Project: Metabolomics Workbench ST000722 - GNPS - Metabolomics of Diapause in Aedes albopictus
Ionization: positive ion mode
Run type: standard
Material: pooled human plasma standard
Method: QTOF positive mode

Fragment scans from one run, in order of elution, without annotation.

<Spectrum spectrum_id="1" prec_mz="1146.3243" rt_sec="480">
<mz_array>221.0837 223.0631 266.9983 281.0509 295.1024 297.0819 341.0177 355.0695 369.1214 371.1005 415.0358 429.0878 445.1194 503.1067 519.1381 577.1245 593.1520 651.1431 741.1868 873.1942 889.2270 1095.2550 1111.2891 1142.6637 1146.3239</mz_array>
<intensity_array>3 2 3 10 2 3 10 28 1 32 2 28 27 13 7 3 1 2 2 2 2 4 34 2 100</intensity_array>
</Spectrum>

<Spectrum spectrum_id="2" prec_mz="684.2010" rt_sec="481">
<mz_array>147.0645 207.0313 221.0833 266.9984 281.0513 295.1026 341.0168 355.0703 400.9818 429.0882 489.0530 684.2024</mz_array>
<intensity_array>1 3 6 3 4 2 22 14 3 33 1 100</intensity_array>
</Spectrum>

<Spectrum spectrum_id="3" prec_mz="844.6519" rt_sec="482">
<mz_array>184.0721 785.5453 786.5991</mz_array>
<intensity_array>9 10 100</intensity_array>
</Spectrum>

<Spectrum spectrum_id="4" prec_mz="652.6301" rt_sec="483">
<mz_array>59.0617 239.2408 263.2429 297.2780 311.2957 337.2755 339.2830 353.2552 353.3063 355.2810 369.3584 379.2858 381.2949 407.3127 409.3130 435.3155 435.3459 519.4261 519.4517 547.4643 575.5049 603.5175 603.5352 616.6132 617.5428 634.6018 634.6506 652.6247</mz_array>
<intensity_array>4 1 3 1 5 3 1 1 1 32 1 28 3 12 2 1 7 7 4 10 14 1 4 3 10 7 1 100</intensity_array>
</Spectrum>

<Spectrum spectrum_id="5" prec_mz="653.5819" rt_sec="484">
<mz_array>59.0634 81.0701 123.1212 236.2376 263.2260 297.2634 298.2823 311.2896 338.2717 355.2667 355.2792 355.2927 356.2933 379.2760 380.2822 381.2962 407.3080 408.3263 436.3487 436.3651 520.4380 548.4683 548.4893 576.5028 576.5254 618.5348 618.5556 635.6057</mz_array>
<intensity_array>100 5 7 5 8 14 13 9 12 19 12 42 47 24 37 13 10 27 23 14 23 16 38 8 18 29 8 17</intensity_array>
</Spectrum>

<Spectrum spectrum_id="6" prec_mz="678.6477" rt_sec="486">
<mz_array>59.0627 262.2642 263.2303 379.2839 381.3011 383.3176 407.3116 461.3466 461.3745 489.3894 491.4037 491.4216 517.4402 573.4735 573.4978 580.5416 580.5685 601.5035 601.5325 602.5862 602.6003 620.6066 643.5309 660.6277 661.4742 661.5273 661.5437 678.6505</mz_array>
<intensity_array>8 1 2 18 21 3 2 2 2 7 2 1 2 1 1 4 1 3 6 3 1 1 2 2 4 1 4 100</intensity_array>
</Spectrum>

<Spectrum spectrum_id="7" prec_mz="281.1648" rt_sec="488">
<mz_array>65.0423 121.0288 122.0337 149.0222 150.0266 151.0285 205.0857 206.0875 207.0921</mz_array>
<intensity_array>3 6 5 60 90 100 4 9 21</intensity_array>
</Spectrum>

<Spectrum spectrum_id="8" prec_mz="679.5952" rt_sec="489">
<mz_array>59.0631 293.2178 369.3432 379.2732 379.2860 380.2882 381.2982 382.2991 382.3201 383.3296 408.3120 462.3630 574.4864 602.5060 602.5247 644.5424 661.6343 662.4557 662.5151 662.5555 662.6088 677.4243 679.5931</mz_array>
<intensity_array>12 1 3 1 1 3 2 2 1 1 1 1 1 1 1 1 2 1 1 2 1 1 100</intensity_array>
</Spectrum>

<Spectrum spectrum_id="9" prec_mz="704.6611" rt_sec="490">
<mz_array>59.0627 147.1158 161.1418 162.1413 184.0743 185.0759 260.2478 263.2368 317.2052 318.2087 335.2217 336.2148 336.2276 369.3505 370.3584 565.3903 628.5925 686.5793 702.3334 704.6642</mz_array>
<intensity_array>10 3 2 2 39 9 1 1 5 1 15 2 6 22 30 4 4 6 2 100</intensity_array>
</Spectrum>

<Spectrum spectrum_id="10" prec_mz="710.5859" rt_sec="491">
<mz_array>263.2328 267.2686 325.2032 337.2731 337.2810 369.3456 409.2839 413.3192 413.3361 432.2637 603.5175 603.5492 665.3987 675.5467 675.5756 693.5438 693.6312 710.5783</mz_array>
<intensity_array>3 4 2 5 3 24 6 10 5 3 5 13 2 56 15 6 3 100</intensity_array>
</Spectrum>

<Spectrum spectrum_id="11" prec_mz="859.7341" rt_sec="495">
<mz_array>184.0725 801.6818 859.7327</mz_array>
<intensity_array>15 100 22</intensity_array>
</Spectrum>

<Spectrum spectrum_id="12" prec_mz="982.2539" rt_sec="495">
<mz_array>223.0622 266.9998 281.0510 297.0830 341.0154 355.0692 371.1003 415.0364 429.0885 445.1198 503.1045 519.1390 982.2571</mz_array>
<intensity_array>1 1 4 2 5 15 18 1 8 13 1 3 100</intensity_array>
</Spectrum>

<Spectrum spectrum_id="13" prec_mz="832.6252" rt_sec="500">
<mz_array>184.0724 185.0751 261.2178 385.2764 448.3554 517.4257 519.4455 597.4949 627.5352 630.6362 649.5169 691.5922 691.6187 773.5081 773.5941 774.6354 797.6644 823.6357</mz_array>
<intensity_array>43 5 3 30 21 9 10 14 5 4 47 9 4 47 4 30 100 3</intensity_array>
</Spectrum>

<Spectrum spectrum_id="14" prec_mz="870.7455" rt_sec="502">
<mz_array>59.0629 184.0722 264.2669 614.6255 632.6337 650.6412 794.6847 810.6548 811.5692 812.6152 812.6960 835.6804 852.7202 870.7477</mz_array>
<intensity_array>2 2 1 1 5 1 11 1 1 8 3 1 1 100</intensity_array>
</Spectrum>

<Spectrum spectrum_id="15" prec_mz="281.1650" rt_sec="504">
<mz_array>121.0285 122.0311 123.0311 149.0223 150.0269 151.0284 205.0822 205.0975 206.0898 207.0905 281.1685</mz_array>
<intensity_array>8 7 3 56 84 100 6 4 13 23 40</intensity_array>
</Spectrum>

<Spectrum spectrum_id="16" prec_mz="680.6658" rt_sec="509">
<mz_array>59.0629 369.3531 381.3009 383.3143 407.3158 409.3267 435.3455 439.2006 495.2620 519.4436 551.3261 575.5026 607.3906 663.4532 680.6616</mz_array>
<intensity_array>8 4 9 16 10 3 5 5 19 3 23 10 32 100 70</intensity_array>
</Spectrum>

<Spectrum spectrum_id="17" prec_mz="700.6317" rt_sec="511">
<mz_array>147.1154 295.2251 296.2295 297.2312 369.3495 370.3534 371.3571 665.5757 682.6022</mz_array>
<intensity_array>3 7 10 3 46 100 66 25 4</intensity_array>
</Spectrum>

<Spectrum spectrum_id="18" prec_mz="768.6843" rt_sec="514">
<mz_array>88.1129 184.0715 185.0732 282.2835 310.3120 311.3193 340.2852 361.2736 389.3106 523.4580 563.5229 627.5334 627.5552 709.4909 709.5266 750.5514 751.5597 768.6812</mz_array>
<intensity_array>10 29 2 4 45 3 2 22 6 4 3 11 6 4 2 4 5 100</intensity_array>
</Spectrum>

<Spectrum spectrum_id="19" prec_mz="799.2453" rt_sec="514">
<mz_array>59.0611 184.0724 185.0754 317.2488 391.2902 392.3029 571.4775 599.5065 636.5948 740.5976 760.5617 760.6022 780.5541 781.5657 782.5228 782.5435 782.5743 797.0858 799.2476</mz_array>
<intensity_array>6 28 2 2 4 4 3 4 2 5 3 2 2 4 2 1 3 1 100</intensity_array>
</Spectrum>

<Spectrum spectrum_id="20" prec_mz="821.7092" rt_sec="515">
<mz_array>184.0774 608.6185 638.5789 638.6371 762.6375 763.5985 821.7037</mz_array>
<intensity_array>1 1 1 8 21 1 100</intensity_array>
</Spectrum>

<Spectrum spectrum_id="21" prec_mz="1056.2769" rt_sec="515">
<mz_array>223.0633 266.9988 281.0509 297.0813 341.0173 355.0698 371.1006 415.0392 429.0880 445.1195 503.1107 519.1373 593.1551 1052.9042 1056.2756</mz_array>
<intensity_array>1 1 3 1 4 12 17 1 8 13 2 3 1 1 100</intensity_array>
</Spectrum>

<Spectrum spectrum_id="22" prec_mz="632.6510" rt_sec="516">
<mz_array>262.2529 263.2567 264.2612 266.2833 268.3001 284.2943 366.3755 614.6228 630.6058</mz_array>
<intensity_array>10 16 6 61 5 13 4 100 4</intensity_array>
</Spectrum>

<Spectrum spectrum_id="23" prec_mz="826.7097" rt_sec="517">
<mz_array>184.0727 264.2675 628.6372 646.6505 654.6077 767.5970 768.5836 778.6063 808.7000 815.6962 816.6959</mz_array>
<intensity_array>97 11 10 33 11 10 5 28 82 100 8</intensity_array>
</Spectrum>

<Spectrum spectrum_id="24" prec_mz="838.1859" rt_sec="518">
<mz_array>654.6132 655.6154 778.6049 779.6117 838.1849</mz_array>
<intensity_array>72 46 100 86 13</intensity_array>
</Spectrum>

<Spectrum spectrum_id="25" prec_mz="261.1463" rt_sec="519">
<mz_array>54.9882 98.9756 99.9770 123.0811 140.0005 140.9598 141.0058 158.9958 159.0326 159.9987 160.0368 183.0797 200.0683 201.1037 226.1399 226.1840 244.1088</mz_array>
<intensity_array>3 100 8 20 58 11 36 77 12 31 54 25 72 20 21 14 22</intensity_array>
</Spectrum>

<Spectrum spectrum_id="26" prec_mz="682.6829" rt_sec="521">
<mz_array>59.0618 369.3513 370.3577 371.3562 496.2672 497.2767 552.3275 553.3332 608.4005 609.3922 619.6243 665.4614 682.6783</mz_array>
<intensity_array>4 6 7 3 6 7 8 14 4 21 7 100 42</intensity_array>
</Spectrum>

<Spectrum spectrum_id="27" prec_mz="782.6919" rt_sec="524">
<mz_array>102.1291 184.0729 467.4134 509.4240 537.4498 565.4826 599.4979 623.5032 723.4702 723.5068 747.5970 782.6840</mz_array>
<intensity_array>14 100 7 9 9 5 14 5 9 20 5 99</intensity_array>
</Spectrum>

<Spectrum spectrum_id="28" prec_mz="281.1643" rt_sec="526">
<mz_array>121.0270 123.0308 149.0234 150.0275 151.0284 205.0862 206.0882 207.0951 281.1678</mz_array>
<intensity_array>6 5 58 72 100 4 10 18 28</intensity_array>
</Spectrum>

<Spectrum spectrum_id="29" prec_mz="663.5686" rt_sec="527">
<mz_array>262.2550 263.2586 327.0795 369.3514 383.1364 439.2043 495.2639 549.4677 551.3297 607.3912 627.6192 645.5615 645.6375 663.5660</mz_array>
<intensity_array>7 8 3 20 5 24 93 5 81 100 4 14 48 66</intensity_array>
</Spectrum>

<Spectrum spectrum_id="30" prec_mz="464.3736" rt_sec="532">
<mz_array>58.0757 74.0493 74.0978 147.0700 149.0251 207.0325 208.0298 209.0224 223.0662 341.0243 343.0181 413.8152 429.0963 429.3651 431.0778 431.0989 434.3395 447.0934 447.1203 447.1486 447.2546</mz_array>
<intensity_array>4 4 100 3 12 7 11 11 26 42 37 15 57 34 13 42 36 11 83 16 21</intensity_array>
</Spectrum>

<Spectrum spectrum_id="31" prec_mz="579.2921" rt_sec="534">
<mz_array>301.1412 579.2914</mz_array>
<intensity_array>100 22</intensity_array>
</Spectrum>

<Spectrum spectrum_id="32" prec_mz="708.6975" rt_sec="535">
<mz_array>59.0628 263.2375 264.2655 409.3276 411.3457 435.3455 437.3619 463.3762 465.3921 491.4119 519.4360 521.4470 547.4705 575.5007 603.5325 614.6128 632.6337 650.6461 673.5936 691.5945 706.4379 708.6905</mz_array>
<intensity_array>13 1 1 10 21 18 3 4 1 3 2 1 3 20 4 1 5 1 1 1 1 100</intensity_array>
</Spectrum>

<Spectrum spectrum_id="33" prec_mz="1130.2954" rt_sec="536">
<mz_array>223.0611 266.9996 281.0512 297.0804 341.0187 355.0700 371.1014 415.0352 429.0873 445.1192 503.1078 519.1370 593.1586 1126.6838 1130.2947</mz_array>
<intensity_array>1 1 3 1 4 12 17 1 8 13 2 3 1 1 100</intensity_array>
</Spectrum>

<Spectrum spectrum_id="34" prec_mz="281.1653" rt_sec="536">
<mz_array>121.0285 122.0302 123.0319 149.0233 150.0254 151.0279 206.0900 207.0903 281.1635</mz_array>
<intensity_array>3 3 5 57 83 100 4 20 29</intensity_array>
</Spectrum>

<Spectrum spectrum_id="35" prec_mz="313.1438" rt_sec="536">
<mz_array>65.0396 91.0552 121.0292 149.0229 205.0822 212.1152 295.2674 296.2286 313.1438</mz_array>
<intensity_array>6 69 3 100 25 4 4 4 55</intensity_array>
</Spectrum>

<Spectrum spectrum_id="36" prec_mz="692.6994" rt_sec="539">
<mz_array>59.0627 301.1387 302.1423 393.3557 413.2643 414.2700 634.6284 657.5593 657.5871 674.6576 675.6349 692.7007</mz_array>
<intensity_array>10 20 8 2 35 57 3 3 4 3 2 100</intensity_array>
</Spectrum>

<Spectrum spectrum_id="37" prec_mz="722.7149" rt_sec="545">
<mz_array>59.0628 369.3520 370.3542 397.2766 423.3474 425.3619 437.3631 449.3658 451.3777 463.3768 465.3905 477.3898 491.4130 505.4318 519.4459 533.4573 547.4665 561.4867 575.5021 589.5152 607.5688 663.4573 704.6879 704.7228 705.4722 705.5037 705.5952 722.7087</mz_array>
<intensity_array>12 8 2 4 7 30 2 13 5 12 2 8 4 5 3 4 5 9 15 5 3 2 9 2 3 5 2 100</intensity_array>
</Spectrum>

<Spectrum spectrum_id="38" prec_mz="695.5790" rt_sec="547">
<mz_array>135.1169 147.1172 161.1327 309.2391 327.2323 367.3388 369.3512 370.3570 580.5341 677.6561 695.5773</mz_array>
<intensity_array>1 2 2 2 5 2 45 2 34 1 100</intensity_array>
</Spectrum>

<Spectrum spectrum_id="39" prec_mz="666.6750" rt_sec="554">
<mz_array>298.3105 367.3362 368.3486 369.3498 370.3557 371.3588 382.3999 630.6420 648.6646 649.5807 666.6690</mz_array>
<intensity_array>2 2 2 12 21 12 2 2 47 7 100</intensity_array>
</Spectrum>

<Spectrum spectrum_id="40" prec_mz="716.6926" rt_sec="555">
<mz_array>59.0628 165.0955 282.2722 369.3616 411.3524 434.3406 460.3487 639.6119 699.5770 699.6018 714.2942 714.3893 716.6880</mz_array>
<intensity_array>16 1 1 1 1 1 1 1 1 3 1 1 100</intensity_array>
</Spectrum>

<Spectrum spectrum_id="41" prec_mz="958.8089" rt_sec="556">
<mz_array>301.1398 605.5480 641.5150 659.5294 663.4518 680.6185 923.7706 958.8006</mz_array>
<intensity_array>27 7 3 3 5 91 7 100</intensity_array>
</Spectrum>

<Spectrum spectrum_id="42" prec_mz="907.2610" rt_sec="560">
<mz_array>184.0727 207.0321 221.0839 222.0849 266.9991 281.0509 282.0519 295.1033 296.1034 341.0176 342.0184 355.0692 356.0711 415.0361 416.0369 429.0883 430.0891 503.1078 504.1096 652.1465 890.2325 904.3745 907.2605</mz_array>
<intensity_array>1 1 3 1 1 3 1 1 1 3 2 9 6 1 1 11 10 1 1 1 2 1 100</intensity_array>
</Spectrum>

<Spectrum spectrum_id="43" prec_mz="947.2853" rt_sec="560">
<mz_array>59.0626 947.2857</mz_array>
<intensity_array>4 100</intensity_array>
</Spectrum>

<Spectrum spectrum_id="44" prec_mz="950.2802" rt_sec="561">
<mz_array>59.0622 807.5643 933.7227 950.2807</mz_array>
<intensity_array>3 1 1 100</intensity_array>
</Spectrum>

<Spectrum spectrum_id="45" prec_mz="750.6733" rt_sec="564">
<mz_array>88.1133 451.3790 453.3938 465.3938 477.3933 479.4066 491.4086 505.4265 533.4564 547.4709 561.4852 575.5020 589.5212 748.2807 750.6700</mz_array>
<intensity_array>27 2 9 1 5 1 4 1 1 1 3 5 1 1 100</intensity_array>
</Spectrum>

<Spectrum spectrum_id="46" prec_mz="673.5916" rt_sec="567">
<mz_array>161.1288 305.2173 305.2488 313.2916 367.3347 369.3514 591.4934 673.5976</mz_array>
<intensity_array>4 2 7 3 11 71 3 100</intensity_array>
</Spectrum>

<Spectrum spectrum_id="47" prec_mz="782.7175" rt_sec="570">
<mz_array>88.1122 184.0726 523.4718 551.5015 579.5215 599.4940 723.4988 747.6375 780.0914 780.2343 782.7127</mz_array>
<intensity_array>12 70 8 26 3 5 10 4 5 3 100</intensity_array>
</Spectrum>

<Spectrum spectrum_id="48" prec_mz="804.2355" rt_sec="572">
<mz_array>184.0721 281.0479 355.0709 371.1020 413.2658 414.2670 429.0846 445.1122 499.6860 500.6844 501.6931 506.4229 508.4296 519.4293 521.5137 523.5083 523.5353 577.5165 601.4927 611.8722 611.8886 621.4822 744.4617 744.6004 745.4625 745.4999 785.7360 804.2268</mz_array>
<intensity_array>79 28 73 69 94 62 36 18 23 21 15 41 13 24 31 13 17 38 13 21 22 59 17 18 38 24 18 100</intensity_array>
</Spectrum>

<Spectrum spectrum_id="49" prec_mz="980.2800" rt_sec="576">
<mz_array>147.0648 207.0316 221.0836 266.9982 281.0508 295.1030 326.9642 341.0175 355.0699 369.1198 400.9824 415.0356 429.0883 503.1064 725.1651 963.2506 977.1506 980.2772</mz_array>
<intensity_array>1 1 5 1 11 2 1 6 12 2 1 3 18 16 1 3 1 100</intensity_array>
</Spectrum>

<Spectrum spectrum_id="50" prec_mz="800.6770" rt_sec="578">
<mz_array>161.1310 184.0739 501.3937 527.4133 577.5179 795.6387 800.6786</mz_array>
<intensity_array>1 3 7 11 36 1 100</intensity_array>
</Spectrum>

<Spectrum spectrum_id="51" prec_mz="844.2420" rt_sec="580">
<mz_array>184.0739 267.0000 281.0509 298.0872 341.0230 355.0669 356.0778 357.0698 371.1140 373.1036 447.1101 545.4464 546.4327 546.4625 547.4497 547.4737 548.4694 549.4771 550.4939 574.4606 576.5106 599.4918 600.5107 601.5082 786.6039 826.6838 827.7000 844.2397</mz_array>
<intensity_array>29 15 17 13 27 15 15 20 16 20 14 35 14 100 23 30 28 37 31 16 15 19 48 30 20 23 27 96</intensity_array>
</Spectrum>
